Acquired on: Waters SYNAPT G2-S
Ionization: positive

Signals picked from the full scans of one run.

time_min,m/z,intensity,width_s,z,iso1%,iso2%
8.83,201.159,4.7e2,6,-,-,-
8.83,525.377,4.0e2,6,1,32,-
8.83,937.583,3.9e2,4,1,66,-
8.86,337.086,5.5e2,12,-,-,-
8.86,907.239,7.7e2,7,-,-,-
8.86,139.999,6.5e2,5,-,-,-
8.86,610.175,6.1e2,4,-,-,-
8.87,237.054,7.4e2,7,-,-,-
8.87,427.076,5.0e2,6,-,-,-
8.87,486.492,4.6e2,3,-,-,-
8.87,982.247,3.9e2,6,-,-,-
8.87,445.081,3.9e2,11,-,-,-
8.87,297.141,8.7e2,15,1,15,-
8.88,361.083,6.4e2,3,-,-,-
8.88,163.037,5.1e2,3,-,-,-
8.88,324.185,4.9e2,3,-,-,-
8.88,980.261,4.3e2,2,-,-,-
8.88,874.242,3.8e2,4,-,-,-
8.88,612.165,3.7e2,7,-,-,-
8.90,981.251,4.8e2,3,-,-,-
8.90,255.132,7.5e2,1,-,-,-
8.93,907.244,6.0e2,2,-,-,-
8.93,269.110,5.8e2,4,-,-,-
8.93,686.189,8.6e2,2,-,-,-
8.93,455.108,7.8e2,19,-,-,-
8.93,281.147,3.8e2,7,-,-,-
8.93,336.996,5.1e2,4,-,-,-
8.93,949.263,4.1e2,5,-,-,-
8.94,980.251,5.6e2,5,-,-,-
8.95,103.019,8.0e2,2,-,-,-
8.95,514.523,7.7e2,5,-,-,-
8.95,341.214,5.5e2,4,-,-,-
8.95,364.182,4.0e2,9,-,-,-
8.95,445.086,3.7e2,3,-,-,-
8.95,298.173,6.5e2,4,-,-,-
8.95,81.069,5.8e2,3,-,-,-
8.95,136.009,3.9e2,5,-,-,-
8.96,337.094,6.3e2,3,-,-,-
8.96,176.071,4.3e2,3,-,-,-
8.97,611.170,5.2e2,2,-,-,-
8.97,686.184,7.8e2,4,1,54,-
8.97,279.131,6.2e2,4,-,-,-
8.97,982.257,4.9e2,3,-,-,-
8.97,132.014,4.0e2,2,-,-,-
8.97,948.265,3.7e2,5,-,-,-
8.98,237.056,7.1e2,2,-,-,-
8.98,347.171,3.8e2,2,-,-,-
8.99,409.057,3.7e2,10,-,-,-
8.99,873.247,4.9e2,6,-,-,-
8.99,980.256,6.0e2,4,1,83,-
9.00,219.009,5.5e2,2,-,-,-
9.00,158.994,4.2e2,5,-,-,-
9.00,835.223,3.8e2,6,1,80,-
9.00,233.241,5.0e2,2,-,-,-
9.00,334.331,5.8e2,2,-,-,-
9.00,909.240,4.5e2,6,-,-,-
9.00,427.075,4.5e2,1,-,-,-
9.00,280.115,3.9e2,8,-,-,-
9.01,354.163,5.0e2,4,-,-,-
9.01,113.003,8.1e2,9,-,-,-
9.01,295.125,4.8e2,4,-,-,-
9.01,687.182,4.0e2,5,-,-,-
9.02,281.148,4.6e2,4,-,-,-
9.02,313.031,4.1e2,10,-,-,-
9.05,107.014,3.8e2,4,-,-,-
9.07,361.086,8.8e2,10,-,-,-
9.07,760.213,4.2e2,4,-,-,-
9.08,71.048,6.1e2,7,-,-,-
9.08,104.998,5.1e2,9,-,-,-
9.08,250.072,5.8e2,6,-,-,-
9.08,336.994,4.0e2,2,-,-,-
9.08,447.121,6.3e2,2,-,-,-
9.09,337.094,6.2e2,4,-,-,-
9.09,610.174,5.0e2,1,1,44,64
9.09,833.229,5.2e2,2,-,-,-
9.09,834.229,4.6e2,3,-,-,-
9.10,361.358,7.7e2,16,1,24,-
9.10,281.145,4.3e2,7,-,-,-
9.10,136.008,3.9e2,4,-,-,-
9.10,471.082,3.8e2,5,-,-,-
9.10,118.001,3.7e2,2,-,-,-
9.11,79.053,3.8e2,3,-,-,-
9.12,337.088,5.9e2,8,-,-,-
9.13,129.034,8.5e2,6,-,-,-
9.13,414.290,6.3e2,4,-,-,-
9.13,429.112,4.0e2,8,-,-,-
9.14,833.220,8.3e2,7,-,-,-
9.14,947.262,3.8e2,4,-,-,-
9.14,874.248,3.7e2,2,-,-,-
9.14,182.187,5.2e2,1,-,-,-
9.15,298.173,4.9e2,4,-,-,-
9.15,515.528,4.2e2,4,-,-,-
9.15,237.059,4.5e2,2,-,-,-
9.15,981.246,3.7e2,9,1,79,-
9.15,414.292,4.5e2,2,-,-,-
9.16,255.131,6.3e2,2,-,-,-
9.16,250.075,5.5e2,2,-,-,-
9.16,873.241,5.0e2,1,-,-,-
9.16,445.078,4.1e2,2,-,-,-
9.16,427.298,4.3e2,2,-,-,-
